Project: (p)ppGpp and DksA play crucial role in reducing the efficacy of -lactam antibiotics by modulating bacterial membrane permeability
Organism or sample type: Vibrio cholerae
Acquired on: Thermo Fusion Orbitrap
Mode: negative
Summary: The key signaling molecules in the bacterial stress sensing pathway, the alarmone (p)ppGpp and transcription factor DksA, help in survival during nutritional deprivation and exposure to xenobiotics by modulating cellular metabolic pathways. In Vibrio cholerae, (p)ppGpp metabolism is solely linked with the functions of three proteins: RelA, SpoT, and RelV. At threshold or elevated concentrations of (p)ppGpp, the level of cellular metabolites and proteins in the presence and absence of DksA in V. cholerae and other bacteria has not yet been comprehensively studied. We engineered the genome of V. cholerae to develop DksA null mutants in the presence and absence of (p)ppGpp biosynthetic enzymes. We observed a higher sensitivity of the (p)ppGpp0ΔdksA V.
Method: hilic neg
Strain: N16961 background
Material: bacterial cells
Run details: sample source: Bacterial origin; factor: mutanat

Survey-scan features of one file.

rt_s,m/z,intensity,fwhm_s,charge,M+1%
368,376.0654,4.4e4,9,-,-
368,268.9740,4.2e4,9,-,-
368,196.9761,3.8e4,7,-,-
368,431.1045,3.6e4,11,-,-
368,474.1467,3.6e4,9,-,-
368,326.9796,3.3e4,7,-,-
368,665.1451,3.2e4,9,-,-
368,688.1725,3.0e4,7,-,-
368,398.0534,2.5e4,7,-,-
368,160.0614,2.4e4,9,-,-
368,402.6679,2.4e4,9,-,-
368,404.1051,2.3e4,11,-,-
368,414.0213,2.2e4,11,-,-
368,687.1072,2.1e4,7,-,-
368,215.0674,2.0e4,7,-,-
368,419.1076,1.9e4,7,-,-
368,420.9964,1.9e4,7,-,-
368,306.9298,1.9e4,7,-,-
368,398.5454,1.8e4,7,-,-
368,304.0441,1.6e4,5,-,-
368,289.1044,1.5e4,7,-,-
368,354.0001,1.5e4,14,-,-
368,266.9583,1.5e4,5,-,-
368,340.0416,1.1e4,11,-,-
368,118.9985,7.5e3,16,-,-
370,518.0697,5.1e4,9,-,-
370,614.6417,4.8e4,7,-,-
370,618.0858,4.0e4,9,-,-
370,493.0268,3.6e4,9,-,-
370,270.9319,3.3e4,14,-,-
370,499.1073,3.3e4,9,-,-
370,403.0761,3.2e4,7,-,-
370,463.0972,2.8e4,7,-,-
370,363.6109,2.8e4,7,-,-
370,271.0340,2.4e4,7,-,-
370,497.0916,2.0e4,5,-,-
370,765.1011,2.0e4,7,-,-
372,303.0124,5.7e4,11,-,-
372,338.9889,5.2e4,14,-,-
372,318.5119,5.2e4,9,-,-
